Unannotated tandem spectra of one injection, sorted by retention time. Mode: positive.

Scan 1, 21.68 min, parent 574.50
strong (>30%): 551.3699 552.3923 553.3874 557.3640 559.3896 560.3940 561.4119 563.4241
medium (5-30%): 279.2308 295.2275 501.3885 517.3876 519.4029 521.4199 535.3977 537.4136 539.4268 545.4240 547.4362 550.3635 550.6300 551.6290 554.3907 555.3528 558.3726 561.4924 562.4134 564.4310 565.4329 569.3013 569.4190 570.4446 571.3357 571.4326

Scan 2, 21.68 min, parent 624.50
strong (>30%): 277.2162 279.2318 281.2450 355.0709 573.4479 589.4383 591.4604 601.3870 603.4117 603.5132 605.4205 606.4191 607.4451 609.4538 610.1869 611.1849 611.3986 612.1839 613.3253 613.4496 614.4509 615.3474 615.4496 617.3685 617.4490 618.4578 619.4002 619.4741 621.4138 622.4222
medium (5-30%): 356.0720 571.4306 593.4745 604.4071 607.3752 620.4705

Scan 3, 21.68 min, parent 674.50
strong (>30%): 184.0721 650.4493 651.4520 652.4564 653.4418 657.4231 658.4742 659.3992 661.4108 663.4291 664.4338 665.4387
medium (5-30%): 323.1840 429.0908 433.1819 489.2446 527.2961 545.3057 546.3084 601.3636 637.3022 651.2830 653.2937 655.3672 655.4489 660.4095 661.5240 662.4170 662.5256 666.4270 667.4142 668.4395 669.3961 671.4223 672.4278

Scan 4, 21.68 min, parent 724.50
strong (>30%): 184.0717
medium (5-30%): 701.3887 701.4921 702.4421 702.5391 703.4529 703.5583 705.4709 706.5320 707.3184 707.5322 708.5416 709.4474 710.5184 711.2523 711.4172 712.5005 713.3771 713.4514 714.5066 715.4845 716.4760 716.5532 717.4540 717.5284 718.5516 719.4616 719.5587 720.5649 721.5609 722.5167

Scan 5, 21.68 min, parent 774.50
strong (>30%): 184.0712 758.5660 759.5701 760.5764
medium (5-30%): 185.0755 737.4532 738.4485 756.5487 761.5845 762.5842 766.5661 768.5828 772.5754
weak (<5%): 162.9552 186.0764 575.5038 597.4822 711.4467 721.4777 739.4597 740.4639 752.4778 754.5289 755.5266 756.1335 757.5742 758.2169 763.5864 764.5489 765.5496 767.5647 769.5676 770.5150 770.5732 771.5197

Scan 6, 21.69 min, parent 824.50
strong (>30%): 184.0719 804.5474 806.5694 807.5710 808.5864 809.5903 810.5994 811.6095 812.6055 820.5263 821.5303 822.5408
medium (5-30%): 185.0754 758.5688 761.4561 762.4486 763.4628 785.4587 787.4699 789.4683 800.5459 801.5392 802.6041 805.5555 813.5399 813.6172 814.5569 815.5521 816.5708 817.5815 818.5931
weak (<5%): 162.9558 745.4845 819.6182

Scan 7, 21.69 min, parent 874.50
strong (>30%): 603.5313 796.5259 797.5170 851.5496 852.5171 853.5372 854.5075 855.5175 856.5709 858.5775 862.6556 866.5811 867.5739 868.5662 869.5740 870.4523 870.5292 871.5419 872.5578
medium (5-30%): 798.5309 850.5620 850.6161 852.5876 856.4794 857.5566 859.5433 859.5965 860.5562 861.5064 862.5132 863.4705 863.5891 864.5386 870.6136 871.4515 872.4652

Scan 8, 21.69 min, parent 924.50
strong (>30%): 463.3411 737.4416 796.5280 797.5283 893.6112 901.5261 903.5469 909.5493 910.6067 911.5980 912.6090 913.6101 914.6166 921.5197
medium (5-30%): 461.3199 479.3138 487.3255 489.3521 501.2899 627.5381 902.4592 904.4791 904.6268 906.2782 907.2558 907.5444 908.4608 908.5962 908.7679 915.5970 916.5480 921.6352

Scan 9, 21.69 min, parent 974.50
strong (>30%): 543.2798 951.5580 954.6284 955.6120 964.6547 965.4854 967.6172 972.6423
medium (5-30%): 489.3537 491.3492 503.3012 505.3209 517.2634 529.2830 541.2658 796.5200 820.5460 955.4593 956.6178 958.6282 959.5201 959.6573 960.7021 961.5118 962.6851 963.4692 966.0866 967.5280 968.6554 969.4210

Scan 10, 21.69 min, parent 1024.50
strong (>30%): 541.2689 543.2908 545.2953 557.3762 561.4088 563.2591 567.2772 575.3677 597.3292 599.3606 617.3423 796.5351 1002.6836 1008.6228 1009.5579 1011.6215 1012.5513 1012.7222 1013.4111 1013.6760 1019.5900 1019.6600 1020.5887 1021.6237 1021.7190 1022.4604 1022.7102
medium (5-30%): 529.3373 577.3879 579.3337 822.5366 1015.4919 1017.6873

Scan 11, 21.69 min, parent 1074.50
strong (>30%): 529.3269 543.2804 553.3841 557.3609 575.3815 597.3479 605.2313 613.3300 616.3459 633.3022 796.5238 1051.6344 1053.6573 1054.4879 1055.6797 1057.6381 1057.7028 1059.7267 1060.6550 1061.5306 1061.7084 1062.6056 1063.6323 1063.7042 1064.6305 1065.6285 1065.7195 1066.5625 1066.7662 1067.6593 1068.6627 1069.6274 1070.6088 1070.8162 1071.6838
medium (5-30%): 1069.7609

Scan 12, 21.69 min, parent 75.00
strong (>30%): 59.0478
medium (5-30%): 53.0012 53.0377 60.0472 61.0276 69.0436 70.0630
weak (<5%): 51.0213 52.0270 54.0065 55.0525 57.0340 58.0275 58.0621 58.8658 60.0789 62.0312 65.0368 66.0453 72.0443 72.0788

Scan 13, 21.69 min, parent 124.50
strong (>30%): 59.0485 65.0374 73.0639 118.0851 121.0252 122.0930
medium (5-30%): 53.0382 55.0542 58.0649 59.0717 60.0476 70.0646 72.0796 77.0375 78.0320 79.0518 81.0689 86.0579 89.0577 91.0519 92.0498 93.0342 93.0566 95.0837 103.0527 105.0684 106.0647 107.0716 108.0803 109.0089 109.0715 114.0903 115.0549 116.0568 120.0798 121.0879

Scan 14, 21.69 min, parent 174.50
strong (>30%): 158.1546
medium (5-30%): 55.0538 57.0686 59.0472 73.0621 77.0389 91.0522 93.0671 102.0895 105.0671 109.1022 121.1017 123.1128 129.0686 131.0591 132.0814 133.0996 135.0443 135.0989 149.0225 150.0282 150.1263 152.1427 153.1053 157.0836 158.0976 159.1576 161.1034 163.0408 163.1222 163.1523 164.1357 169.0812 170.0935 171.0995 172.1071

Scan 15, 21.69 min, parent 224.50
strong (>30%): 149.0231 205.1578
medium (5-30%): 57.0679 67.0531 69.0678 79.0523 81.0685 91.0518 93.0680 95.0838 107.0829 109.0996 119.0852 121.0287 121.1009 123.1158 129.0677 131.0852 133.0986 135.1154 145.0980 147.1145 149.1330 159.0657 161.1310 163.1451 177.0526 187.1473 189.1662 207.0350 207.1722 214.0924 219.1755 220.1822 221.1531 222.1447

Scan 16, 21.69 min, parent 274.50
strong (>30%): 149.0235
medium (5-30%): 150.0271 205.0860 270.2823
weak (<5%): 57.0694 67.0543 69.0691 81.0702 95.0849 119.0861 121.0287 121.1001 125.0945 133.1001 135.1172 137.1326 163.1128 163.1470 171.1006 197.1295 201.0438 206.0872 221.1185 227.1953 239.1463 245.2256 249.1904 251.1978 255.1725 255.2465 256.2687 256.3021 263.2381 264.2419 268.2626 271.2819

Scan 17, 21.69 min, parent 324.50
strong (>30%): 312.3624
medium (5-30%): 57.0707 69.0703 71.0854 89.0609 95.0842 107.0690 111.1151 119.0850 133.0955 147.0797 151.0940 249.1848 263.1979 263.2398 279.2292 281.2076 281.2494 282.2494 287.2421 289.2743 291.2327 293.2352 301.1490 303.2354 304.3012 305.2460 305.2964 309.2464 311.2557 313.2348 313.2667 313.3652 317.1140 319.2796 322.2652

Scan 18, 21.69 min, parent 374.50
strong (>30%): 149.0227 195.1260 354.3423 355.0792 359.2913 361.3067 363.3080 365.2838 367.2934 368.3876
medium (5-30%): 89.0579 119.0854 133.0908 145.0984 151.0957 167.0330 177.1170 181.0470 266.9994 295.2412 299.1634 307.2451 333.3037 335.2648 337.3157 338.3485 341.0949 345.2932 349.3200 357.2763 358.2782 360.2920 365.1917 368.3217 370.3291 371.2527

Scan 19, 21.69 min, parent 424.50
strong (>30%): 385.3103 387.3236 389.3390 391.3278 401.3360 403.3503 405.3358 406.3430 407.3284 411.3242 413.3358 415.3357 417.3354 419.3297 421.3416 422.3453
medium (5-30%): 133.0932 161.1291 199.1613 239.1486 303.2490 361.3100 363.3218 367.3063 373.3047 375.3282 377.3365 383.3166 388.3270 395.3285 397.3260 399.3292 402.3469 404.3377 414.3405 418.3452

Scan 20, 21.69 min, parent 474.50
strong (>30%): 223.1676 279.2305 389.3408 401.3409 403.3569 405.3686 413.3391 415.3509 417.3456 419.3491 429.3374 431.3505 432.3537 433.3644 445.3314 447.3476 449.3621 450.3663 455.3572 459.3076 461.3326 462.3577 463.3412 464.3423 465.3593 467.3738 468.3761
medium (5-30%): 277.2132 281.2452 295.2259 391.3483 395.3358 411.3257 437.3414 457.3590 459.3672

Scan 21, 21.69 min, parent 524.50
strong (>30%): 281.2469 475.3910 485.3938 493.3878 501.3932 502.3986 503.4081 504.4129 505.3297 506.3348 507.3509 508.3539 513.3566 515.3721 517.3858 519.4019 520.4075 521.4172
medium (5-30%): 279.2327 281.0510 317.2672 339.2528 345.2781 407.3151 419.3518 457.3705 467.3845 473.3632 483.3805 487.3967 491.3770 499.3795 505.4185 509.3748 511.3914 522.4237

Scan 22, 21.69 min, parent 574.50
strong (>30%): 551.3678 552.3967 553.3891 555.3516 557.3643 559.3879 560.3942 561.4120 563.4230
medium (5-30%): 279.2310 295.2266 501.3918 503.4125 519.4056 521.4173 529.4279 535.3962 537.4150 539.4264 547.4308 550.3541 550.6284 551.6306 554.3874 556.3610 558.3653 562.4155 564.4214 565.4348 567.2835 569.4193 570.4314 571.3349 571.4336

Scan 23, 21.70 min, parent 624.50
strong (>30%): 277.2155 279.2303 281.2465 355.0675 571.4315 573.4508 587.4258 589.4454 591.4570 601.3841 602.4066 603.4041 604.4112 605.4194 606.4259 607.4503 608.4530 609.4565 610.1829 611.1818 612.1807 613.3289 613.4354 615.3430 615.4506 617.4246 618.4485 619.3965 619.4778 620.4764 621.4195
medium (5-30%): 575.4610 593.4765 611.4720 614.4522 622.4168

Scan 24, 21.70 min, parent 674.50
strong (>30%): 184.0727 545.3099 650.4395 651.4517 652.4531 653.4520 657.4099 661.4061 663.4218 664.4393 665.4317
medium (5-30%): 267.1216 323.1859 429.0887 489.2519 527.2999 601.3680 615.3486 637.3136 639.4483 651.2768 654.4330 655.4316 658.4301 658.5087 659.4062 660.4025 661.5202 662.4282 662.5305 667.3959 669.3647 671.4240

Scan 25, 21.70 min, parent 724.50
strong (>30%): 184.0739
medium (5-30%): 185.0793 700.5023 701.4261 701.5442 702.4291 702.5305 703.4290 703.5125 704.5701 705.4604 706.5393 707.3589 707.5189 708.5090 709.4603 711.3938 711.4868 712.4624 713.4304 713.5196 715.4608 716.4713 716.5480 717.3608 717.5457 718.4470 718.5478 719.4440 719.5717 720.5634 721.5234 722.4977

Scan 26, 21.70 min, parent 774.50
strong (>30%): 184.0720 758.5687 759.5721 760.5801
medium (5-30%): 185.0756 737.4525 756.5498 761.5893 762.5941 766.5760 768.5884 770.5220 772.5753
weak (<5%): 162.9546 186.0776 597.4899 721.4806 738.4495 739.4587 754.5392 755.5377 756.1669 757.5428 757.6274 758.2155 763.5901 764.5657 765.5192 767.5765 769.5791 771.5215

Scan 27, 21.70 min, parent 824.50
strong (>30%): 184.0723 804.5419 806.5710 807.5707 808.5887 809.5912 810.5991 811.6066 820.5281 821.5352 822.5464
medium (5-30%): 185.0752 745.4689 758.5635 761.4528 763.4662 800.5427 801.5232 805.5475 812.5180 812.6008 813.6383 814.5572 815.5484 816.5840 817.6003 818.6019
weak (<5%): 162.9540 623.5021 759.5891 760.5891 762.4501 787.4561 802.5424 813.5349

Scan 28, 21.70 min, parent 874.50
strong (>30%): 603.5315 796.5256 797.5403 850.5676 851.5392 854.4972 854.5685 855.5137 856.5583 857.5513 858.5825 862.5135 863.5386 865.5240 866.5841 867.5786 868.5825 869.5594 870.5592 871.5696 872.4796 872.5472
medium (5-30%): 604.5303 605.5538 780.5450 798.5275 821.5512 851.6558 853.5464 858.5064 859.5472 860.5768 861.7067 862.6364 870.4704 871.4688

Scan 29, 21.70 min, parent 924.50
strong (>30%): 449.3479 461.3242 463.3438 479.3084 480.3138 487.3390 489.3519 491.3508 501.2904 505.3303 627.5304 796.5197 797.5215 798.5163 901.4893 901.5564 902.4858 903.4920 903.5928 906.2697 908.2559 908.6827 909.5653 910.6043 911.6049 912.4515 912.6287 913.5973 914.4354 914.6376 915.5898 915.6821 916.6331 917.6817 919.4683 922.0109

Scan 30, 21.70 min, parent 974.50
strong (>30%): 501.2929 517.2662 527.3139 529.3223 531.3469 533.3749 549.3616 780.5468 796.5376 954.6412 955.6370 956.6547 957.6244 958.6630 959.6335 960.6805 961.6661 963.4662 963.6283 965.5204 965.6197 966.4963 969.6379
medium (5-30%): 505.3409 525.3033 530.3413 539.2499 543.2772 545.3024 821.5306 953.6085 958.4843

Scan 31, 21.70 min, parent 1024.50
strong (>30%): 505.3380 529.3118 533.3860 535.3939 543.2861 545.3191 559.3982 563.2566 567.2997 571.3277 575.3734 576.3809 577.3929 579.3543 597.3478 601.3773 796.5270 822.5220 1000.6909 1001.6180 1001.7093 1002.6852 1003.7017 1007.6530 1009.4996 1009.5961 1012.6508 1012.7642 1017.5890 1018.6446 1019.6019 1019.6872 1020.6108 1020.8118 1021.6156 1022.7573

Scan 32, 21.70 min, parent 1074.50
strong (>30%): 597.3395 796.5211 1057.6210 1060.6134 1060.7263 1063.5294 1063.6241 1064.6299 1065.6146 1066.7018 1067.6381 1068.6489 1069.6399 1072.5605
medium (5-30%): 530.3434 531.3358 549.3489 561.3912 575.3676 593.3018 595.3251 611.3088 615.3417 619.3104 1051.6461 1053.6720 1055.6073 1055.6980 1059.5944 1059.6763 1061.6018 1064.7877 1069.4742 1070.6637 1071.6281

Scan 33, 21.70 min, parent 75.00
strong (>30%): 59.0493
medium (5-30%): 53.0024 60.0465 61.0294 65.0397 69.0444 70.0652
weak (<5%): 50.0135 51.0229 53.0389 54.0044 54.0387 55.0543 56.0490 57.0564 58.0293 58.0653 60.0794 72.0433 72.0820

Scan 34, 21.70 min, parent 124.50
strong (>30%): 58.0656 59.0492 65.0382 73.0655 118.0854 121.0302
medium (5-30%): 51.0218 53.0385 55.0538 57.0693 59.0711 60.0515 61.0303 66.0440 67.0521 72.0806 77.0377 78.0365 79.0532 80.0487 89.0594 91.0538 93.0372 93.0571 94.0629 97.0996 103.0536 106.0650 107.0731 108.0804 109.0107 114.0936 115.0512 120.0837 121.0906 122.0968

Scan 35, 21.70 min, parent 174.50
strong (>30%): 158.1538
medium (5-30%): 55.0552 57.0706 67.0541 69.0708 73.0651 79.0547 81.0694 83.0874 91.0546 93.0665 95.0860 102.0926 107.0874 115.0539 121.1002 125.0961 130.0665 135.0444 135.1147 147.1225 149.0222 150.0282 151.1149 152.1423 157.0867 158.0945 159.0937 159.1562 162.1029 163.0401 163.1457 169.0838 170.0924 171.1455 172.1074

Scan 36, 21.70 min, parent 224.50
strong (>30%): 93.0683 149.0242 163.1485 189.1637 205.1581 206.1650 207.1718 219.1755 220.1810
medium (5-30%): 55.0554 57.0696 67.0539 69.0703 79.0536 81.0697 91.0534 95.0862 105.0690 107.0851 117.0695 119.0858 121.0295 121.1012 129.0688 131.0831 133.1030 135.0785 135.1172 145.1024 147.1185 149.0983 159.0645 161.1309 213.1369 214.0963 217.1069

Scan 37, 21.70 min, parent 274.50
strong (>30%): 149.0213
medium (5-30%): 150.0246 205.0852 256.2968
weak (<5%): 55.0530 57.0686 67.0532 69.0686 79.0526 81.0681 83.0833 93.0688 95.0831 97.0992 107.0833 109.0983 119.0845 121.0263 121.0989 123.1154 133.0985 135.1142 141.1236 145.0997 151.1093 158.1518 161.1316 163.1485 171.1027 173.1273 201.0441 245.2249 251.1975 263.2327 270.2770 271.1966

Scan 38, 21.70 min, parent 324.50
strong (>30%): 312.3611 313.2731
medium (5-30%): 57.0685 69.0690 71.0842 81.0689 89.0587 91.0537 95.0833 107.0759 111.1161 133.0948 135.1133 147.0804 147.1146 151.0963 199.1684 249.1852 259.2448 261.2296 279.2310 281.2344 282.2514 289.2703 290.2733 301.1357 303.2303 304.3004 305.2448 306.2483 307.2445 309.2416 311.2760 313.3609 318.1296 321.1371

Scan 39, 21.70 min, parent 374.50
strong (>30%): 133.0917 149.0218 195.1216 333.2928 338.3414 354.3341 361.3038 363.3110 365.2918
medium (5-30%): 57.0691 81.0675 89.0593 129.0532 151.0956 167.0331 181.0464 185.0791 313.2666 334.3024 335.2911 337.3061 345.2835 347.2934 352.3192 355.0659 356.0735 357.2729 362.3052 365.1783 366.2896 367.3139 368.3853 369.3390 370.3271 371.2630 371.3174

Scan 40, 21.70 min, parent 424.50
strong (>30%): 133.0917 161.1266 199.1649 361.3094 385.3060 387.3219 389.3356 401.3311 403.3338 405.3334 407.3282 411.3200 413.3377 415.3498 417.3329 419.3309 421.3340
medium (5-30%): 135.1159 143.1050 189.1642 305.2471 369.3148 373.3058 375.3207 383.3026 386.3106 388.3296 391.3182 399.3326 402.3392 404.3523 406.3445 412.3241 414.3438 415.2894 422.3399

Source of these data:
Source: Homo sapiens
MS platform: TripleTOF 5600+
Method: SWATH positive mode
Material: serum
Clinical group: NASH without carcinoma
Data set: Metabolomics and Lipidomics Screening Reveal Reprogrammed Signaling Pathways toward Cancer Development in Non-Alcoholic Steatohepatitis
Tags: NASH, HCC, Cancer, Metabolomics
